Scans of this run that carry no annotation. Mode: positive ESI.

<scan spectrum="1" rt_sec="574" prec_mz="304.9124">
<mz>48.9536 83.0603 84.0649 95.0643 110.0789 112.0934 132.0544 142.0744 143.1788 150.0515 163.9021 185.0816 195.8371 199.0797 208.9369 213.0749 226.1062 242.8372</mz>
<intensity>0.333 0.333 0.333 0.667 0.333 0.333 0.333 0.333 0.333 0.333 0.333 1.000 0.333 0.333 0.333 0.333 0.667 0.333</intensity>
</scan>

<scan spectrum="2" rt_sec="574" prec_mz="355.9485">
<mz>43.9563 63.0577 64.9306 68.9115 91.0838 102.9995 119.8810 124.1170 126.0029 242.9314 260.9367 287.9113 296.9207 314.9193 315.9151 342.9348 343.9192 349.2513</mz>
<intensity>0.079 0.079 0.079 0.079 0.079 0.079 0.079 0.079 0.079 0.317 0.158 1.000 0.158 0.238 0.238 0.494 0.604 0.158</intensity>
</scan>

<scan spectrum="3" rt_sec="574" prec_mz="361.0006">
<mz>78.0495 84.0481 103.8728 111.0128 119.0714 120.0934 132.0754 135.1243 138.0182 148.8660 149.9465 157.0800 161.8341 162.0738 165.1224 167.9462 175.1280 180.0761</mz>
<intensity>1.000 1.000 1.000 1.000 1.000 1.000 1.000 1.000 1.000 1.000 1.000 1.000 1.000 1.000 1.000 1.000 1.000 1.000</intensity>
</scan>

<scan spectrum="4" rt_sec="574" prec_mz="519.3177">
<mz>49.0392 63.0811 95.0794 120.0442 126.9893 131.9850 148.1022 162.1185 182.2002 201.8615 202.9752 224.1051 226.7871 229.7641 241.1604 320.2412 480.2520 519.3132</mz>
<intensity>0.102 0.102 0.102 0.102 0.102 0.102 0.102 0.102 0.102 0.102 0.102 0.102 0.102 0.102 0.102 0.205 0.205 1.000</intensity>
</scan>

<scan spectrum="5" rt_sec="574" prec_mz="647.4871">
<mz>58.9648 115.0890 134.9610 145.9245 169.0590 176.0535 179.7876 206.1571 207.7928 234.0701 247.0051 257.9893 261.2365 327.1184 358.2594 519.3228 599.6843 647.4848</mz>
<intensity>0.018 0.035 0.018 0.018 0.018 0.035 0.018 0.018 0.018 0.018 0.018 0.018 0.018 0.035 0.035 0.052 0.035 1.000</intensity>
</scan>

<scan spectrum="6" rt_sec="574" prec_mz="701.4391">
<mz>90.9739 109.1079 133.1192 140.1363 146.1011 151.0084 159.1369 174.1900 178.9501 179.7952 186.0829 187.0542 188.9561 203.0853 206.0401 226.1548 647.4955 701.4438</mz>
<intensity>0.347 0.174 0.174 0.174 0.174 0.347 0.174 0.347 0.174 0.174 0.174 0.174 0.174 0.174 0.174 0.174 1.000 0.868</intensity>
</scan>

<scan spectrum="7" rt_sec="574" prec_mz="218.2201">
<mz>41.0378 51.9105 54.9936 57.0702 62.9294 69.0726 71.0867 81.0755 84.0829 85.0302 86.9891 91.0570 93.0756 95.0602 101.0152 102.0731 145.0871 173.9304</mz>
<intensity>0.500 0.500 0.500 0.500 0.500 0.500 0.500 0.500 0.500 1.000 0.500 0.500 0.500 0.500 0.500 0.500 1.000 1.000</intensity>
</scan>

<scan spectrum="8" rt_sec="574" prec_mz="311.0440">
<mz>78.9847 92.9361 110.0789 128.0732 144.1153 145.0295 145.8142 149.1233 152.0672 154.0476 154.8632 156.0565 164.9364 171.8331 180.0572 223.9831 250.9990 285.1613</mz>
<intensity>0.356 0.356 0.356 0.534 0.178 0.178 0.178 0.178 0.178 0.178 0.178 0.178 0.178 0.178 0.178 1.000 0.356 0.356</intensity>
</scan>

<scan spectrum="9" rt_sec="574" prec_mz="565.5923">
<mz>146.9585 148.8420 149.0083 177.1535 186.9293 196.0456 207.8475 208.9369 216.9863 220.0839 229.9942 231.2256 232.2204 242.1632 253.2976 299.3133 309.3427 327.3498</mz>
<intensity>0.333 0.333 0.333 0.333 0.333 0.333 0.333 0.333 0.333 0.333 0.667 0.333 0.333 0.333 0.333 1.000 1.000 0.667</intensity>
</scan>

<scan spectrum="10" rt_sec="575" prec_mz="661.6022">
<mz>158.0802 163.2083 171.1632 171.9750 180.8652 190.0008 192.0597 200.0645 255.7954 260.9890 270.2928 279.8936 282.2568 298.9827 318.1096 389.9414 643.7781 661.6006</mz>
<intensity>0.075 0.075 0.075 0.075 0.075 0.075 0.075 0.075 0.075 0.075 0.075 0.075 0.075 0.075 0.075 0.151 0.151 1.000</intensity>
</scan>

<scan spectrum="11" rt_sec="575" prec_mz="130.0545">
<mz>41.0387 43.0175 44.0448 45.0381 56.0481 57.0712 60.0445 65.0938 66.9103 69.0550 70.0654 73.0792 77.0433 84.0855 85.0457 103.0551 105.0794 116.0407</mz>
<intensity>0.269 0.135 0.067 0.067 0.269 0.135 0.067 0.067 0.067 0.135 0.397 0.067 0.135 1.000 0.067 0.135 0.067 0.067</intensity>
</scan>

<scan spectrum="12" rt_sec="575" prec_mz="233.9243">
<mz>45.0353 55.0572 58.0661 59.0479 62.9316 72.0819 83.0513 84.0829 89.0631 101.0646 110.0715 111.0483 151.8679 155.0731 173.0862 179.8761 207.8819 217.1167</mz>
<intensity>0.572 0.203 0.101 0.101 0.101 0.101 0.529 0.101 0.152 0.254 0.336 1.000 0.633 0.766 0.664 0.254 0.341 0.152</intensity>
</scan>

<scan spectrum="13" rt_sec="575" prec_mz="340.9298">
<mz>46.0663 72.0497 119.0913 122.1023 128.0446 135.9866 137.9207 140.9626 148.8676 223.9873 229.0445 247.0558 250.9922 263.9510 283.8172 285.9092 323.0363 328.1358</mz>
<intensity>1.000 0.089 0.089 0.089 0.089 0.089 0.089 0.089 0.089 0.177 0.177 0.177 0.177 0.266 0.177 0.177 0.177 0.177</intensity>
</scan>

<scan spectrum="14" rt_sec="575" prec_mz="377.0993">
<mz>115.1357 127.0621 127.1714 130.9681 133.0672 152.0689 152.9193 153.0566 154.0161 156.9813 164.0730 166.8587 189.1686 202.1910 258.9472 282.3393 288.9757 377.0998</mz>
<intensity>0.333 0.333 0.333 0.333 0.333 0.333 0.333 0.667 0.333 0.333 0.333 0.333 0.667 0.667 0.667 0.667 0.667 1.000</intensity>
</scan>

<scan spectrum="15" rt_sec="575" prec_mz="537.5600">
<mz>91.8890 176.8095 179.8667 184.0772 221.0878 223.0691 281.0656 282.0608 282.2921 283.0576 288.0138 299.3204 415.0458 416.0657 417.0524 418.9661 452.0515 537.5589</mz>
<intensity>0.237 0.119 0.119 0.119 0.356 0.237 0.356 0.474 0.474 0.593 0.237 1.000 0.356 0.237 0.237 0.237 0.237 0.474</intensity>
</scan>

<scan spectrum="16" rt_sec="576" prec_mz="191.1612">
<mz>44.0504 52.9065 78.9872 101.9099 103.9989 108.9068 120.0888 129.0739 132.0818 133.0932 134.1068 144.0883 145.1073 146.1011 148.1175 149.9361 174.1325 191.1629</mz>
<intensity>0.065 0.043 0.043 0.022 0.022 0.409 0.043 0.043 0.161 0.065 0.043 0.043 0.043 0.043 1.000 0.043 0.043 0.043</intensity>
</scan>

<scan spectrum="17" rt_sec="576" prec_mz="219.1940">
<mz>41.0396 42.0232 55.0541 82.0693 84.0829 86.0622 98.9733 106.0266 109.1504 110.0863 118.9212 131.0726 133.0851 136.9306 148.1158 176.1504 202.1650 219.1966</mz>
<intensity>0.333 0.175 0.333 0.333 0.508 0.333 0.333 0.175 0.175 0.175 0.508 0.333 0.333 0.333 0.841 1.000 0.333 0.333</intensity>
</scan>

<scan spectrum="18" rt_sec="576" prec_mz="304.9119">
<mz>46.0653 70.0372 83.0641 110.0671 112.0844 120.0595 124.0778 125.0110 140.0198 150.0583 156.1390 166.0645 176.0777 184.0791 185.0815 226.1103 232.1218 244.1200</mz>
<intensity>0.396 0.396 0.396 0.396 0.396 0.396 0.396 0.396 0.396 1.000 0.396 0.396 0.396 0.792 0.396 0.604 0.604 0.604</intensity>
</scan>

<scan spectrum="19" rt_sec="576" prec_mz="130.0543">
<mz>41.0424 42.0579 43.0138 44.0150 45.9415 49.9290 52.0260 53.9987 56.0513 57.0691 69.0294 70.0678 72.0450 77.0471 84.0830 85.0289 103.0566 127.8460</mz>
<intensity>0.387 0.083 0.097 0.097 0.097 0.083 0.097 0.083 0.484 0.194 0.097 0.387 0.097 0.097 1.000 0.097 0.097 0.097</intensity>
</scan>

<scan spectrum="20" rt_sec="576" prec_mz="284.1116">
<mz>45.0344 58.0179 71.0133 73.0264 74.9923 78.9860 83.9052 85.0639 86.0649 89.0606 99.0671 101.0605 105.0378 105.9110 136.0670 152.0604 243.7756 256.1508</mz>
<intensity>0.114 0.114 0.114 0.114 0.114 0.228 0.114 0.114 0.114 0.114 0.114 0.114 0.114 0.114 1.000 0.228 0.228 0.228</intensity>
</scan>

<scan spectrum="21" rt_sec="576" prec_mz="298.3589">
<mz>73.0276 74.1004 87.0442 106.8880 113.0686 127.8301 131.0760 132.8713 133.1063 135.1228 136.0638 166.1027 178.1051 191.0464 193.1150 194.0986 239.1242 298.3611</mz>
<intensity>0.169 0.169 0.339 0.169 0.169 0.169 0.169 0.169 0.169 0.169 1.000 0.339 0.508 0.339 0.847 0.339 0.677 0.508</intensity>
</scan>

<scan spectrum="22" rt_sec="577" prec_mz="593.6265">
<mz>98.9901 122.9019 128.0208 133.0447 135.9687 138.9361 162.1186 168.9513 170.1481 179.0310 207.1067 214.7646 226.1021 309.3379 327.3449 348.3539 468.0970 593.6223</mz>
<intensity>0.667 0.667 0.333 0.333 0.333 0.333 0.333 0.333 0.333 0.333 0.333 0.333 0.333 1.000 0.667 0.667 0.667 1.000</intensity>
</scan>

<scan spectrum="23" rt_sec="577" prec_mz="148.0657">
<mz>41.0397 45.0372 56.0524 57.0543 64.9307 84.0456 85.0860 106.9055 132.0851</mz>
<intensity>0.053 0.035 0.182 0.035 0.053 1.000 0.244 0.198 0.035</intensity>
</scan>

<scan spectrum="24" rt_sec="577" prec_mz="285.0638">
<mz>85.0289 119.0654 120.0180 120.1489 120.9281 121.0889 123.0827 126.0898 128.0272 131.0856 133.9036 134.8811 137.0689 137.8581 140.0099 223.9875 241.0776 268.1024</mz>
<intensity>0.667 0.333 0.333 0.333 0.333 0.333 0.333 0.333 0.333 0.333 0.667 0.667 0.333 0.333 0.333 0.667 0.667 1.000</intensity>
</scan>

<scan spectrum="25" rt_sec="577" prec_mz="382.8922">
<mz>88.0739 121.0379 125.1321 126.9529 132.1013 138.9527 141.1079 144.9636 151.9772 159.1068 166.9406 169.9355 171.9530 179.9649 182.0864 183.0948 307.6939 364.8735</mz>
<intensity>1.000 0.500 0.500 0.500 0.500 0.500 0.500 0.500 0.500 0.500 0.500 0.500 0.500 0.500 1.000 1.000 1.000 1.000</intensity>
</scan>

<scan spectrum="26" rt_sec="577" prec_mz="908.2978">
<mz>131.8801 165.1568 167.7951 170.0344 174.1029 175.0816 177.8389 189.8440 197.0683 211.0326 283.0603 311.2391 327.7620 429.1009 445.1788 717.7890 892.6232 908.2900</mz>
<intensity>0.368 0.368 0.184 0.184 0.184 0.184 0.184 0.184 0.184 0.184 0.368 0.184 0.368 0.368 0.368 0.368 0.368 1.000</intensity>
</scan>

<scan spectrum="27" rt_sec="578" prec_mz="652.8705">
<mz>73.9746 77.9850 112.1202 125.8689 140.1297 142.9519 252.0623 287.8852 337.0681 365.8325 375.6795 380.9497 393.7417 415.9170 436.8913 460.8974 556.8861 563.9058</mz>
<intensity>0.400 0.400 0.400 0.400 0.400 0.400 0.400 0.400 0.400 0.400 0.400 0.400 0.400 0.400 0.400 0.600 1.000 0.800</intensity>
</scan>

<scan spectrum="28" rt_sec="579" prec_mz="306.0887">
<mz>46.9249 66.9149 73.0673 73.9299 76.0413 84.0469 95.0863 113.0387 130.0514 140.0282 145.1040 147.0830 160.0122 177.0414 181.0657 185.0453 186.0312 243.0542</mz>
<intensity>0.318 0.318 0.318 0.318 0.955 0.318 0.318 0.318 1.000 0.318 0.318 0.318 0.477 0.886 0.477 0.318 0.477 0.477</intensity>
</scan>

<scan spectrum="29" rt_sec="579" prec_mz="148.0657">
<mz>41.0405 56.0502 57.0542 64.9306 84.0468 85.0858 102.0957 106.9068</mz>
<intensity>0.050 0.152 0.033 0.083 1.000 0.139 0.033 0.243</intensity>
</scan>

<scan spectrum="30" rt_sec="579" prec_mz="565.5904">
<mz>98.9872 121.9532 122.9890 124.9339 128.9047 131.9218 133.0899 141.9788 176.1857 179.1831 255.0202 281.3128 282.2825 285.7118 299.3202 327.3545 507.9992 565.5983</mz>
<intensity>0.500 0.250 0.250 0.250 0.250 0.250 0.500 0.250 0.250 0.250 0.500 0.500 0.500 0.500 1.000 0.750 0.500 0.750</intensity>
</scan>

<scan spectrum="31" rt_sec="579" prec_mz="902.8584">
<mz>85.8745 230.2775 231.8091 239.9047 240.9048 244.1945 248.8016 249.1053 296.8260 300.9734 303.6736 305.3658 318.0140 318.3524 327.3495 603.5582 753.0579 885.8118</mz>
<intensity>0.228 0.114 0.114 0.114 0.114 0.114 0.114 0.114 0.114 0.114 0.114 0.114 0.114 0.114 0.114 1.000 0.228 0.228</intensity>
</scan>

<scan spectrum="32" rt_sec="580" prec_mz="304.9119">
<mz>48.0239 67.8828 78.9896 86.0987 110.0729 112.0903 119.0959 123.9056 124.0777 150.0634 165.0897 184.0809 185.0852 199.0954 200.0861 226.1101 243.1305 270.0915</mz>
<intensity>0.400 0.400 0.400 0.400 1.000 1.000 0.400 0.400 0.800 0.400 0.400 0.400 0.400 0.400 0.400 0.600 0.600 0.600</intensity>
</scan>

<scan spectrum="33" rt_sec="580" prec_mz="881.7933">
<mz>203.0471 263.7591 314.7020 403.8810 409.9335 410.1726 442.3626 459.2057 496.0995 569.0528 609.0014 618.8035 644.3766 657.0710 707.8597 785.7505 786.1170 827.7682</mz>
<intensity>1.000 1.000 1.000 1.000 1.000 1.000 1.000 1.000 1.000 1.000 1.000 1.000 1.000 1.000 1.000 1.000 1.000 1.000</intensity>
</scan>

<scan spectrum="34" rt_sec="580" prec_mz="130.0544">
<mz>41.0405 42.9079 43.0193 44.9966 46.0138 49.0107 51.9074 52.0746 54.0607 55.0113 56.0523 70.0642 74.0278 77.0212 84.0816 97.8593 103.0552 124.8571</mz>
<intensity>0.284 0.122 0.122 0.142 0.122 0.122 0.122 0.122 0.122 0.122 0.284 0.284 0.142 0.142 1.000 0.142 0.284 0.284</intensity>
</scan>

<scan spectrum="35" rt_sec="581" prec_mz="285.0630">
<mz>57.0712 67.0552 97.0685 110.0568 119.0898 134.9431 136.0751 137.0688 148.9963 152.8776 156.9725 162.9534 166.8896 169.8035 171.9603 179.0816 185.8529 268.1022</mz>
<intensity>0.500 0.500 0.500 0.500 0.500 0.500 0.500 1.000 0.500 0.500 0.500 0.500 0.500 0.500 0.500 0.500 0.500 1.000</intensity>
</scan>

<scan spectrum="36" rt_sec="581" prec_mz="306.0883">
<mz>46.9442 54.0194 65.0009 70.0666 76.0413 84.0468 85.1041 92.0507 101.9993 103.0395 109.0580 113.0222 114.0240 130.0530 177.0413 186.0254 243.0628 263.1890</mz>
<intensity>0.250 0.250 0.250 0.250 0.750 0.250 0.250 0.250 0.250 0.250 0.250 0.250 0.250 0.500 1.000 0.500 0.500 0.500</intensity>
</scan>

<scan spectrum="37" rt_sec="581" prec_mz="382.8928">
<mz>66.9517 111.0587 115.9772 122.1163 128.0796 148.9997 150.8461 158.0202 165.1458 166.2095 179.8423 182.0958 183.0852 189.0624 196.1263 216.1135 275.9201 298.7445</mz>
<intensity>1.000 0.500 0.500 0.500 0.500 1.000 0.500 0.500 0.500 0.500 0.500 0.500 1.000 0.500 0.500 0.500 1.000 1.000</intensity>
</scan>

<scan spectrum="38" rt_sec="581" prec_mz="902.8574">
<mz>40.0446 75.9849 214.9231 238.2339 275.2482 280.8325 283.6894 286.0852 287.8064 302.3357 496.7481 602.5475 603.5588 605.5664 645.9515 787.5053 803.1008 885.8294</mz>
<intensity>0.239 0.239 0.239 0.120 0.120 0.120 0.120 0.120 0.120 0.120 0.239 0.239 1.000 0.359 0.239 0.239 0.239 0.239</intensity>
</scan>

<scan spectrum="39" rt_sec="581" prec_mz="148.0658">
<mz>40.0117 41.0396 52.0817 56.0513 57.0489 64.9284 66.0372 71.0535 74.0290 78.9872 84.0468 85.0522 88.0185 92.0615 102.0632 103.0609 106.0324 106.9083</mz>
<intensity>0.030 0.120 0.030 0.207 0.060 0.090 0.060 0.030 0.030 0.030 1.000 0.090 0.030 0.060 0.030 0.060 0.030 0.090</intensity>
</scan>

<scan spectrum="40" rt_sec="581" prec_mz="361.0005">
<mz>40.9605 63.9862 84.0494 89.0207 90.1220 98.9873 130.0385 149.0907 157.0799 192.0733 192.8610 196.0987 197.0800 214.7871 244.8980 246.0408 263.0568 265.0092</mz>
<intensity>1.000 1.000 1.000 1.000 1.000 1.000 1.000 1.000 1.000 1.000 1.000 1.000 1.000 1.000 1.000 1.000 1.000 1.000</intensity>
</scan>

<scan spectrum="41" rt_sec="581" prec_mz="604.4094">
<mz>46.9567 85.0898 135.0916 141.9538 147.0181 158.1633 178.1425 207.1086 208.1170 219.1404 223.0418 225.1393 263.1662 264.9406 271.9496 292.8686 496.1062 568.8052</mz>
<intensity>0.333 0.333 0.333 0.333 0.333 0.333 0.333 0.667 0.333 0.667 0.333 0.333 1.000 0.333 0.333 0.333 0.667 0.667</intensity>
</scan>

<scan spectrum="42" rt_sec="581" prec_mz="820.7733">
<mz>42.9097 173.9860 180.9465 191.1493 197.2458 214.2376 227.8147 229.1615 249.8581 261.1479 296.6810 363.8673 369.0407 406.3423 407.8054 426.7283 521.4835 549.5114</mz>
<intensity>0.500 0.250 0.250 0.250 0.250 0.250 0.250 0.250 0.250 0.500 0.250 0.250 0.250 0.250 0.250 0.250 0.500 1.000</intensity>
</scan>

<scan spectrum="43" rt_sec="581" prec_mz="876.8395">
<mz>67.0598 119.1128 282.7410 283.2114 287.2583 297.7058 462.0504 576.5101 577.5397 603.5588 605.5629 642.5306 677.2429 800.4863 820.7886 858.7510 859.7603 876.8425</mz>
<intensity>0.400 0.400 0.200 0.200 0.200 0.200 0.400 0.400 1.000 0.600 0.400 0.400 0.400 0.400 0.400 0.400 0.400 0.800</intensity>
</scan>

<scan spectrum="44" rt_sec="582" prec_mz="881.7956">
<mz>184.0886 196.7820 201.0495 206.9487 212.0011 238.9587 247.0733 286.7628 321.9534 345.3486 467.5462 565.8022 619.4679 640.4905 683.2867 741.8196 827.8127 834.8918</mz>
<intensity>0.500 0.500 0.500 0.500 0.500 0.500 0.500 1.000 1.000 1.000 1.000 1.000 1.000 1.000 1.000 1.000 1.000 1.000</intensity>
</scan>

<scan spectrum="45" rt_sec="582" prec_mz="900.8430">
<mz>183.1307 187.0406 192.8179 194.1746 196.8077 221.8280 226.0848 227.1786 239.1826 240.2596 267.2811 449.2795 542.2642 601.5367 603.5548 610.2507 881.8010 883.8304</mz>
<intensity>0.101 0.101 0.101 0.101 0.101 0.101 0.101 0.101 0.101 0.101 0.101 0.203 0.203 1.000 0.304 0.203 0.203 0.304</intensity>
</scan>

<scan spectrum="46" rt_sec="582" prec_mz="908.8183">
<mz>101.8984 183.7931 204.7730 206.8496 232.8502 237.9474 239.0978 242.7560 245.8730 250.0201 253.1788 256.9563 271.3124 279.1438 872.8140 872.9759 890.8090 900.8537</mz>
<intensity>1.000 0.500 0.500 0.500 0.500 0.500 0.500 0.500 0.500 0.500 0.500 0.500 1.000 1.000 1.000 1.000 1.000 1.000</intensity>
</scan>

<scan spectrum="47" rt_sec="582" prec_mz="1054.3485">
<mz>181.2054 221.1065 222.1526 233.8764 237.8131 242.1454 244.0606 306.9445 311.9631 315.2058 319.8487 340.9723 503.1077 612.2416 816.4895 908.8351 1000.6824 1037.3152</mz>
<intensity>1.000 1.000 1.000 0.500 0.500 0.500 0.500 0.500 0.500 0.500 0.500 0.500 1.000 1.000 1.000 1.000 1.000 1.000</intensity>
</scan>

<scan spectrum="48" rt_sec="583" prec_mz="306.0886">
<mz>45.0692 76.0437 83.0551 84.0429 84.9679 110.0729 112.0382 112.8623 113.0595 123.0623 130.0497 131.9590 149.0374 156.0862 157.1467 160.0155 171.1116 177.0430</mz>
<intensity>0.500 1.000 0.500 0.500 0.500 0.500 0.500 0.500 0.500 0.500 1.000 0.500 0.500 0.500 0.500 1.000 0.500 1.000</intensity>
</scan>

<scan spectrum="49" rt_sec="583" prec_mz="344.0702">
<mz>45.0334 46.0253 57.0701 72.0830 80.9767 85.0858 88.0382 89.0657 95.0889 98.9858 125.8514 136.0717 150.9755 172.0007 172.8163 174.9958 215.0260 327.0851</mz>
<intensity>0.064 0.064 0.064 0.064 0.064 0.064 0.191 0.064 0.127 1.000 0.064 0.064 0.064 0.064 0.127 0.318 0.127 0.397</intensity>
</scan>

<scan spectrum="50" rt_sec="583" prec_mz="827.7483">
<mz>50.9670 74.9252 98.9872 166.7987 190.8306 252.1244 260.0156 268.0652 327.0902 347.9679 354.8967 365.9180 418.4942 446.7125 484.8607 599.5186 755.7755 827.7561</mz>
<intensity>0.184 0.184 0.368 0.184 0.184 0.184 0.184 0.184 0.184 0.184 0.184 0.184 0.184 0.184 0.184 0.368 0.368 1.000</intensity>
</scan>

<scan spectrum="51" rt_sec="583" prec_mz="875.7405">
<mz>142.9635 152.8358 158.1914 165.1674 176.0142 183.7874 227.2167 228.0161 231.0331 575.5213 576.5265 602.5402 610.3895 703.5738 795.7570 827.7399 829.7183 875.7435</mz>
<intensity>0.200 0.200 0.200 0.200 0.200 0.200 0.200 0.200 0.200 0.400 0.400 0.400 0.400 0.400 0.400 0.400 0.400 1.000</intensity>
</scan>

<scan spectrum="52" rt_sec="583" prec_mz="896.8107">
<mz>79.1084 176.1074 181.1770 183.2258 191.2094 194.2295 196.8688 200.2432 215.9130 348.1986 531.3271 597.5141 599.5289 601.5540 860.7406 862.5887 878.7905 879.8032</mz>
<intensity>0.272 0.136 0.136 0.136 0.136 0.136 0.136 0.136 0.136 0.272 0.272 0.408 1.000 0.272 0.408 0.272 0.272 0.272</intensity>
</scan>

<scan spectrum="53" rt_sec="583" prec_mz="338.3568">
<mz>46.0692 55.0551 57.0691 69.0714 72.0795 81.0755 83.0897 85.1054 86.0622 88.0791 93.0729 95.0876 97.1045 101.0632 177.1703 182.0901 183.1004 303.3139</mz>
<intensity>0.750 1.000 0.500 1.000 0.750 0.750 0.500 0.500 0.500 0.500 0.500 0.750 0.750 1.000 0.750 0.750 0.750 0.750</intensity>
</scan>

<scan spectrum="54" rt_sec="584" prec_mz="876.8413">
<mz>45.9443 145.9160 161.1875 194.1905 258.2038 312.8899 345.7381 355.0665 366.9002 378.1294 405.1816 468.9424 575.5319 576.5236 577.5566 578.5567 579.5375 603.5553</mz>
<intensity>0.184 0.184 0.184 0.184 0.184 0.184 0.184 0.184 0.184 0.184 0.184 0.184 0.184 0.184 1.000 0.184 0.184 0.645</intensity>
</scan>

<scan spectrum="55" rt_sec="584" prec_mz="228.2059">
<mz>43.0544 44.0495 55.0562 57.0712 66.0611 67.0610 69.0410 75.0482 79.0572 81.0691 82.0413 83.0859 83.9708 95.0890 96.0479 97.1031 100.0921 105.0651</mz>
<intensity>0.333 0.333 0.333 0.333 0.333 0.667 0.333 0.333 0.333 1.000 0.333 0.333 0.333 1.000 0.333 0.333 0.333 0.333</intensity>
</scan>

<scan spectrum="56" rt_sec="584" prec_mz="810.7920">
<mz>162.2097 167.0749 188.1244 201.9314 206.7972 213.0954 239.1414 244.2540 249.7603 250.9433 344.9050 523.5009 537.5101 551.5228 565.5353 641.5869 756.8157 775.7143</mz>
<intensity>0.333 0.333 0.333 0.333 0.333 0.333 0.333 0.333 0.333 0.333 0.667 0.667 1.000 0.667 0.667 0.667 0.667 0.667</intensity>
</scan>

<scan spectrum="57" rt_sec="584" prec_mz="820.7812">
<mz>156.0775 172.8367 175.1000 268.7031 275.9785 282.8000 285.2538 294.8923 296.1583 297.1435 356.7819 361.0712 519.4572 521.4899 523.4912 547.4937 549.5081 820.7805</mz>
<intensity>0.400 0.200 0.200 0.200 0.200 0.200 0.200 0.200 0.200 0.200 0.200 0.200 0.400 0.400 0.400 0.600 0.800 1.000</intensity>
</scan>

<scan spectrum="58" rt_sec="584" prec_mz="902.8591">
<mz>146.9108 165.9070 168.9310 173.9471 185.0472 233.8616 234.2077 235.9401 261.7546 264.9017 339.2982 601.5441 603.5587 848.8707 866.8171 868.7877 885.7750 902.8676</mz>
<intensity>0.066 0.066 0.066 0.066 0.066 0.066 0.066 0.066 0.066 0.066 0.131 0.131 1.000 0.131 0.131 0.131 0.131 0.559</intensity>
</scan>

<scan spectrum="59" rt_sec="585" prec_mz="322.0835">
<mz>85.0365 110.0758 123.0357 130.0512 153.8817 155.0817 165.0806 166.0969 167.0746 176.0010 179.9042 222.8967 225.0525 227.2759 229.0145 229.2080 229.7978 230.0023</mz>
<intensity>0.500 0.500 0.500 0.500 0.500 0.500 0.500 0.500 0.500 0.500 0.500 1.000 1.000 1.000 1.000 1.000 1.000 1.000</intensity>
</scan>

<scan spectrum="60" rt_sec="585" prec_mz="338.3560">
<mz>43.0184 57.0733 67.0574 69.0713 71.0878 72.0472 81.0728 83.0883 88.0750 93.0741 95.0861 97.1057 98.9913 100.0751 111.0807 114.0989 125.0973 135.1176</mz>
<intensity>0.400 0.400 0.400 0.400 0.600 0.400 0.600 0.600 0.600 0.600 0.400 0.600 0.400 0.400 0.600 0.400 0.400 1.000</intensity>
</scan>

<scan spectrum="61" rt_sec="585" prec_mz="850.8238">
<mz>161.0410 176.2024 182.9233 188.1087 203.1531 204.8473 229.7850 234.2482 551.5187 563.5276 577.5422 579.5603 609.3341 754.6974 814.7551 832.9230 840.6023 850.8115</mz>
<intensity>0.250 0.250 0.250 0.250 0.250 0.250 0.250 0.250 1.000 0.500 1.000 0.500 0.500 0.500 0.500 0.500 0.500 1.000</intensity>
</scan>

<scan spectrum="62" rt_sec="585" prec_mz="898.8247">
<mz>160.9644 169.8087 171.1464 175.9097 190.0043 198.0654 261.2451 467.3879 484.3376 551.5286 599.5044 601.5329 603.5682 862.7120 863.8187 881.8088 888.6412 898.8127</mz>
<intensity>0.121 0.121 0.121 0.121 0.121 0.121 0.241 0.241 0.241 0.241 0.483 0.759 0.483 0.241 0.241 0.241 0.241 1.000</intensity>
</scan>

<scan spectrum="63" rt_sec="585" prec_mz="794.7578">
<mz>131.8685 135.0294 160.8217 165.9521 196.8253 198.7940 201.1589 229.8958 240.1571 245.1506 264.2499 266.9364 273.9832 279.8132 300.1644 537.5061 581.3922 758.7800</mz>
<intensity>0.500 0.500 0.500 0.500 0.500 0.500 0.500 0.500 0.500 0.500 0.500 0.500 0.500 0.500 0.500 1.000 1.000 1.000</intensity>
</scan>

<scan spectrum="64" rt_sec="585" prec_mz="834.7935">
<mz>191.8083 221.0855 222.8610 257.9189 273.0117 288.8249 293.9659 306.8163 340.8138 346.1689 352.3542 357.0708 416.0308 493.9792 532.8699 535.4944 563.5477 798.7286</mz>
<intensity>0.333 0.333 0.333 0.333 0.333 0.333 0.333 0.333 0.333 0.333 0.333 0.333 0.667 0.667 0.667 0.667 1.000 0.667</intensity>
</scan>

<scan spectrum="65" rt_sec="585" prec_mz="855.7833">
<mz>146.0465 182.0064 206.0236 225.2022 238.2140 278.8737 282.9533 283.3198 286.8412 289.9677 415.9247 425.4571 431.8409 443.8623 477.2193 496.9698 497.4556 519.1906</mz>
<intensity>0.500 0.500 0.500 0.500 0.500 0.500 0.500 0.500 0.500 0.500 0.500 0.500 0.500 0.500 0.500 0.500 0.500 1.000</intensity>
</scan>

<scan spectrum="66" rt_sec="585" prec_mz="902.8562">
<mz>59.0036 208.7782 212.1995 213.2059 235.1073 302.8707 304.7667 378.4679 601.5398 602.5570 603.5613 605.5828 631.5903 806.8277 855.2733 855.7254 885.8239 902.8578</mz>
<intensity>0.094 0.047 0.094 0.047 0.094 0.047 0.047 0.094 0.094 0.094 1.000 0.141 0.094 0.094 0.094 0.094 0.094 0.575</intensity>
</scan>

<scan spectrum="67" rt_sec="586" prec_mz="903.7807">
<mz>236.8862 245.0450 281.2962 294.9547 339.7198 510.9045 603.5544 604.5561 617.5173 627.1726 649.2086 701.5879 778.7850 789.5721 828.6454 861.0246 886.8364 903.7702</mz>
<intensity>0.063 0.063 0.063 0.063 0.126 0.126 0.315 0.428 0.126 0.126 0.126 0.126 0.126 0.126 0.126 0.126 0.126 1.000</intensity>
</scan>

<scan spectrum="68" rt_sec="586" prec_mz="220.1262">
<mz>43.0221 43.9172 89.0419 91.0449 115.1101 119.8440 121.1584 122.9455 147.0505 154.1452 155.1344 159.0624 161.0858 162.1435 176.9852 190.8987 202.0751 211.7578</mz>
<intensity>1.000 1.000 1.000 1.000 1.000 1.000 1.000 1.000 1.000 0.857 0.857 1.000 1.000 1.000 1.000 1.000 1.000 1.000</intensity>
</scan>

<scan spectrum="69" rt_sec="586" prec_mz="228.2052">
<mz>42.9051 55.0530 57.0744 67.0575 69.0761 81.0742 83.0884 89.1175 90.9725 93.0729 95.0903 99.0908 99.8842 105.0694 107.0653 111.0616 112.0576 122.0620</mz>
<intensity>0.333 0.667 0.667 0.667 0.333 1.000 0.333 0.333 0.333 0.333 0.667 0.333 0.333 0.333 0.333 0.333 0.333 0.333</intensity>
</scan>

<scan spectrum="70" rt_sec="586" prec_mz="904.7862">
<mz>141.9789 142.1314 205.8585 230.0090 270.1287 274.0650 300.9883 305.7075 346.7711 348.9125 361.0498 374.4273 396.3951 423.7954 604.5673 605.5837 661.5643 849.8987</mz>
<intensity>0.500 0.500 0.500 0.500 0.500 0.500 0.500 1.000 0.500 0.500 0.500 0.500 0.500 1.000 1.000 1.000 1.000 1.000</intensity>
</scan>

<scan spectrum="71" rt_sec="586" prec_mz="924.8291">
<mz>46.0663 315.8177 329.9663 371.9270 410.8791 417.3309 420.4691 422.3298 424.3858 426.4903 426.8851 430.4495 430.8111 496.8766 605.5733 888.6843 888.9189 904.8449</mz>
<intensity>1.000 0.500 1.000 1.000 0.500 0.500 0.500 0.500 0.500 0.500 0.500 0.500 0.500 1.000 1.000 1.000 1.000 1.000</intensity>
</scan>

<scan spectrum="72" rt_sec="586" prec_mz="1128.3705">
<mz>355.0876 390.9994 429.1064 475.0703 480.1564 481.3767 503.1364 514.7720 586.2182 587.5528 618.5663 676.1534 695.1341 801.5363 878.0831 1032.7494 1110.8516 1128.3682</mz>
<intensity>0.244 0.244 0.365 0.122 0.122 0.122 0.244 0.244 0.244 0.244 0.244 0.244 0.244 0.244 0.244 0.244 0.244 1.000</intensity>
</scan>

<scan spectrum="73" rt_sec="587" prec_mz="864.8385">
<mz>205.8484 211.1897 248.0508 259.8549 334.8860 341.8191 434.9632 441.0014 459.2392 473.5124 522.1416 549.7551 565.5386 577.5498 591.0292 683.4562 732.8599 808.3624</mz>
<intensity>0.666 0.666 0.666 0.666 0.666 0.666 0.666 0.666 0.666 0.666 0.666 0.666 1.000 0.666 0.666 0.666 0.666 0.666</intensity>
</scan>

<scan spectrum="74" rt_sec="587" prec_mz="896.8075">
<mz>75.0969 91.8634 95.0794 98.9118 109.8696 155.0784 174.2011 178.9049 275.3018 294.9623 410.7879 421.9112 427.8206 454.9845 597.5077 599.5328 601.5475 879.7747</mz>
<intensity>0.326 0.326 0.326 0.326 0.326 0.326 0.326 0.326 0.326 0.326 0.326 0.326 0.326 0.326 0.488 1.000 0.651 0.814</intensity>
</scan>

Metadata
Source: Homo sapiens
Acquired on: ABI Sciex 6600 TripleTOF
Material: breast cancer cells
Genotype: YEATS5 knockdown
Strain: MCF-7
Run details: sample source: MCF-7 cell; chromatography: Reversed phase; ACQUITY UPLC BEH Amide (100 x 2.1mm,1.7um)
Study: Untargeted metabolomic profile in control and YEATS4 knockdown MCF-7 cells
